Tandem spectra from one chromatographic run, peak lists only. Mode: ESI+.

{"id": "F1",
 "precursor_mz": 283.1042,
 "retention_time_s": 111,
 "peaks": [[84.9592, 0.10], [283.1055, 1.00]]}

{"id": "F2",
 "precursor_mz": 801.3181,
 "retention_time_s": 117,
 "peaks": [[261.1233, 0.04], [280.0966, 1.00], [281.0980, 0.05], [283.1050, 0.24], [299.0699, 0.16], [317.0810, 0.14], [335.0918, 0.08], [345.0753, 0.37], [346.0795, 0.06], [363.0851, 0.17], [410.1545, 0.23], [410.6560, 0.14], [540.2102, 0.13], [540.7145, 0.09], [541.1990, 0.05], [605.1906, 0.11]]}

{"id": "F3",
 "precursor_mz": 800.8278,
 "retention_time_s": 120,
 "peaks": [[280.0964, 1.00], [281.0994, 0.06], [283.1061, 0.10], [345.0742, 0.05], [410.1540, 0.08], [410.6555, 0.04], [540.2119, 0.24], [540.7134, 0.15], [541.2100, 0.06]]}

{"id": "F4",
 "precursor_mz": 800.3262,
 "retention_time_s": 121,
 "peaks": [[280.0964, 1.00], [281.0994, 0.06], [283.1045, 0.07], [345.0767, 0.05], [410.1537, 0.10], [540.2126, 0.23], [540.7134, 0.14], [541.2114, 0.07]]}

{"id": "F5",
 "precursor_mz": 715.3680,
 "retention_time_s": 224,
 "peaks": [[84.9587, 0.05], [267.1024, 0.06], [295.0961, 1.00], [296.0974, 0.14], [313.1070, 0.96], [314.1118, 0.09], [331.1166, 0.51], [332.1174, 0.06], [505.2314, 0.65], [506.2361, 0.17], [523.2418, 0.23]]}

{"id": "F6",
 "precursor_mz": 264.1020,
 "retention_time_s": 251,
 "peaks": [[91.0531, 0.13], [120.0807, 0.12], [138.0562, 0.11], [142.0417, 0.10], [151.0450, 0.12], [160.0509, 0.12], [219.0913, 0.36], [264.1052, 1.00]]}

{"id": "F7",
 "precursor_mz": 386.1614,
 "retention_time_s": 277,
 "peaks": [[120.0804, 0.07], [161.0707, 0.05], [217.1328, 0.09], [245.1288, 0.08], [264.1012, 1.00], [265.1049, 0.08], [283.0754, 0.20], [301.0873, 0.17]]}

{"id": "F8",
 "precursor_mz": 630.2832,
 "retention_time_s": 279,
 "peaks": [[264.1016, 1.00], [265.1036, 0.07], [386.1619, 0.25], [386.6632, 0.12]]}

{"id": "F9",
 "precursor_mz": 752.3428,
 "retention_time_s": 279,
 "peaks": [[264.1013, 1.00], [265.1042, 0.07], [386.1610, 0.15], [386.6624, 0.06], [508.2212, 0.13], [508.7224, 0.10]]}

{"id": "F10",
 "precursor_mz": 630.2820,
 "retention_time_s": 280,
 "peaks": [[264.1016, 1.00], [265.1049, 0.05], [386.1613, 0.25], [386.6631, 0.10]]}

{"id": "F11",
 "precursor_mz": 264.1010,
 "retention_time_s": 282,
 "peaks": [[70.0643, 0.23], [182.0494, 1.00], [199.0628, 0.28], [264.1011, 0.70]]}

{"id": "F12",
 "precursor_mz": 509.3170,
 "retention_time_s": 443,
 "peaks": [[250.1406, 0.29], [251.1448, 0.05], [282.1660, 1.00], [283.1708, 0.15]]}

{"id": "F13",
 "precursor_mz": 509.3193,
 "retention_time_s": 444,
 "peaks": [[250.1403, 0.33], [251.1430, 0.05], [282.1677, 1.00], [283.1701, 0.15]]}

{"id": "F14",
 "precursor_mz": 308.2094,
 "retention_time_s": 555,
 "peaks": [[81.0697, 0.95], [95.0851, 0.90], [109.1007, 0.65], [253.2170, 1.00], [291.1614, 0.99]]}

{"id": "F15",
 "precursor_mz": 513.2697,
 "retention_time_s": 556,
 "peaks": [[123.0666, 0.18], [223.1330, 0.07], [230.1156, 0.05], [261.0979, 0.05], [275.1144, 0.04], [291.1458, 1.00], [292.1487, 0.14], [513.2725, 0.18]]}

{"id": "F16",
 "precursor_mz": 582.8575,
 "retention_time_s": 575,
 "peaks": [[395.2333, 1.00], [395.7355, 0.48], [396.2374, 0.13], [404.2394, 0.50], [404.7414, 0.25], [405.2432, 0.07], [582.8595, 0.54]]}

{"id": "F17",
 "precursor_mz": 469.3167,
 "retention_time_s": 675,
 "peaks": [[295.1555, 0.03], [310.1780, 0.04], [323.1845, 0.11], [411.2761, 0.05], [439.2696, 0.12], [453.2896, 0.10], [454.2858, 0.05], [469.3165, 1.00]]}

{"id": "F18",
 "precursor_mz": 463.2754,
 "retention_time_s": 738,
 "peaks": [[181.1580, 0.10], [243.1329, 1.00], [244.1360, 0.10], [463.2783, 0.13]]}

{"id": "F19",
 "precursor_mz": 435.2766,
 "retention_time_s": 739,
 "peaks": [[71.9517, 0.09], [120.0804, 0.07], [199.1701, 0.04], [237.1157, 1.00], [238.1197, 0.12], [255.1270, 0.73], [256.1300, 0.09], [273.1370, 0.49], [274.1407, 0.05], [291.1471, 0.07], [435.2775, 0.38]]}

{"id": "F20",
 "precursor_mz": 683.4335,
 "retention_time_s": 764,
 "peaks": [[115.0858, 0.11], [681.5755, 0.10], [683.4319, 1.00]]}

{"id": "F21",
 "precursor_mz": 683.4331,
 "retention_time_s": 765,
 "peaks": [[70.0643, 0.04], [115.0860, 0.14], [681.5748, 0.09], [683.4318, 1.00]]}

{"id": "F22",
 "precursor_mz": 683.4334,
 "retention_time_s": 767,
 "peaks": [[115.0860, 0.17], [116.0697, 0.04], [681.5776, 0.13], [683.4312, 1.00]]}

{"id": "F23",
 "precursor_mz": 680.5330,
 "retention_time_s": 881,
 "peaks": [[231.1427, 0.09], [350.2579, 0.49], [350.7593, 0.22], [351.2610, 0.06], [353.2657, 1.00], [354.2693, 0.15], [515.3961, 0.21], [515.8973, 0.15], [516.3987, 0.06]]}

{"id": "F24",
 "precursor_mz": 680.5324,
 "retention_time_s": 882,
 "peaks": [[231.1424, 0.08], [350.2573, 0.50], [350.7592, 0.21], [351.2602, 0.05], [353.2655, 1.00], [354.2689, 0.15], [515.3953, 0.21], [515.8965, 0.14], [516.3984, 0.05]]}

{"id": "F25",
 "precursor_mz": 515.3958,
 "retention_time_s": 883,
 "peaks": [[85.1011, 0.04], [95.0850, 0.04], [112.0277, 0.29], [131.0009, 0.14], [223.0483, 0.24], [231.1422, 0.39], [295.1935, 0.24], [296.1970, 0.04], [313.2038, 0.13], [331.2155, 0.08], [350.2569, 1.00], [350.7584, 0.35], [351.2592, 0.10], [387.2413, 0.21], [388.2437, 0.04], [515.3942, 0.34]]}

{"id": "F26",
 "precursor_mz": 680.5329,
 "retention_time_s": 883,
 "peaks": [[231.1425, 0.08], [350.2571, 0.46], [350.7588, 0.21], [351.2595, 0.06], [353.2652, 1.00], [354.2688, 0.15], [515.3949, 0.21], [515.8967, 0.13], [516.3981, 0.05]]}

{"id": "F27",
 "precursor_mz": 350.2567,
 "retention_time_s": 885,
 "peaks": [[112.0273, 0.12], [112.9905, 0.12], [131.0019, 0.50], [231.1413, 0.10], [295.1937, 0.47], [313.2102, 0.22], [313.2752, 0.16], [331.2140, 0.11], [350.2573, 1.00]]}

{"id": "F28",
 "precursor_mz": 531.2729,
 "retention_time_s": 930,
 "peaks": [[119.0853, 1.00], [120.0882, 0.10], [133.0644, 0.12], [135.0807, 0.05], [531.2744, 0.08]]}

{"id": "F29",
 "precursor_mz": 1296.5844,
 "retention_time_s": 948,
 "peaks": [[637.3037, 0.08], [659.2864, 1.00], [660.2902, 0.34], [661.2929, 0.08], [977.4332, 0.11], [977.9352, 0.12], [978.4370, 0.07], [1293.0796, 0.10], [1293.5822, 0.11], [1294.0898, 0.09], [1294.5841, 0.06], [1296.5842, 0.40]]}

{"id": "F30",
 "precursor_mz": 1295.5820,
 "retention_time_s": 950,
 "peaks": [[637.3045, 0.11], [638.3064, 0.05], [659.2857, 1.00], [660.2892, 0.34], [661.2919, 0.07], [977.4330, 0.12], [977.9349, 0.13], [978.4371, 0.08], [1292.5679, 0.04], [1293.0784, 0.10], [1293.5831, 0.11], [1295.5806, 0.41]]}

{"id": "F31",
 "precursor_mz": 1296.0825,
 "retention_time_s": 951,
 "peaks": [[637.3050, 0.06], [659.2868, 1.00], [660.2908, 0.36], [661.2928, 0.07], [977.4349, 0.16], [977.9352, 0.17], [978.4372, 0.09], [1293.6008, 0.05], [1296.0833, 0.31]]}

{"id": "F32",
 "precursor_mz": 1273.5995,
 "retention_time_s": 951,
 "peaks": [[581.2446, 0.14], [637.3052, 1.00], [638.3086, 0.31], [639.3114, 0.07], [1273.6021, 0.63]]}

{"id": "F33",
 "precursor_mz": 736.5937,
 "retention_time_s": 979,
 "peaks": [[378.2893, 0.31], [378.7911, 0.16], [379.2929, 0.04], [381.2970, 1.00], [382.3006, 0.17], [557.4421, 0.14], [557.9438, 0.10]]}

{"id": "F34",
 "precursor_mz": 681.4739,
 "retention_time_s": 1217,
 "peaks": [[119.0855, 1.00], [120.0885, 0.10], [681.4716, 0.11]]}

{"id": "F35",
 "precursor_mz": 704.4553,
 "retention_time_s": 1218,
 "peaks": [[563.5043, 0.06], [704.4591, 1.00]]}

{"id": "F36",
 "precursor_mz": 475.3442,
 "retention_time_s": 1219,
 "peaks": [[136.9546, 0.15], [150.9701, 0.25], [152.9492, 0.12], [166.9639, 0.12], [168.9436, 0.05], [193.0168, 1.00], [194.0179, 0.18], [195.0136, 0.06], [207.0322, 0.08], [209.0121, 0.22], [211.0268, 0.14], [227.0224, 0.07], [249.0798, 0.35], [250.0808, 0.08], [251.0955, 0.08], [265.0757, 0.11], [267.0902, 0.22], [268.0907, 0.06], [283.0847, 0.10], [305.1399, 0.12], [475.3457, 0.72]]}

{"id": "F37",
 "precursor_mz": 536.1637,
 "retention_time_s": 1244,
 "peaks": [[73.0466, 0.31], [147.0655, 0.57], [148.0670, 0.07], [149.0448, 0.38], [167.0551, 0.07], [207.0325, 0.09], [221.0845, 0.13], [223.0637, 0.08], [225.0433, 0.08], [239.0947, 0.07], [265.0201, 0.06], [281.0509, 1.00], [282.0518, 0.26], [283.0483, 0.11], [299.0618, 0.58], [300.0630, 0.15], [301.0595, 0.05], [326.9663, 0.16], [327.9659, 0.05], [341.0189, 0.09], [344.9777, 0.10], [415.0374, 0.10], [503.1073, 0.26], [504.1084, 0.10], [505.1065, 0.07], [519.1382, 0.16], [520.1391, 0.06], [536.1655, 0.13]]}

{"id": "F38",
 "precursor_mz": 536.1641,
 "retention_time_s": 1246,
 "peaks": [[73.0464, 0.28], [147.0654, 0.52], [148.0664, 0.05], [149.0446, 0.32], [207.0321, 0.09], [221.0842, 0.12], [223.0633, 0.06], [225.0435, 0.06], [239.0952, 0.05], [265.0200, 0.05], [281.0511, 1.00], [282.0520, 0.24], [283.0486, 0.10], [299.0616, 0.55], [300.0634, 0.14], [301.0609, 0.06], [326.9651, 0.16], [327.9660, 0.04], [341.0194, 0.07], [344.9766, 0.09], [359.0283, 0.04], [415.0374, 0.08], [503.1078, 0.24], [504.1071, 0.10], [505.1079, 0.06], [519.1400, 0.14], [520.1384, 0.05], [536.1652, 0.13]]}

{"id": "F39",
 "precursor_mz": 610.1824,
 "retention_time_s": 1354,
 "peaks": [[73.0466, 0.74], [74.0487, 0.06], [147.0653, 0.42], [148.0660, 0.06], [149.0448, 0.40], [221.0836, 0.65], [222.0857, 0.15], [223.0814, 0.07], [225.0431, 0.06], [239.0950, 0.30], [266.9981, 0.46], [268.0000, 0.12], [281.0511, 0.47], [282.0524, 0.10], [285.0105, 0.39], [286.0077, 0.09], [287.0056, 0.05], [299.0628, 0.30], [300.0639, 0.05], [326.9649, 0.08], [344.9749, 0.08], [355.0695, 1.00], [356.0714, 0.28], [357.0680, 0.13], [400.9847, 0.16], [401.9863, 0.07], [418.9938, 0.07], [610.1843, 0.70]]}

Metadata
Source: Burkholderia
Instrument: impact
Strain: Burkholderia multivorans CF-2
Time: 48 h
Medium: LB
Extract: ethyl acetate
Title: Burkholderia trimethoprim LB
Keywords: Burkholderia, Trimethoprim
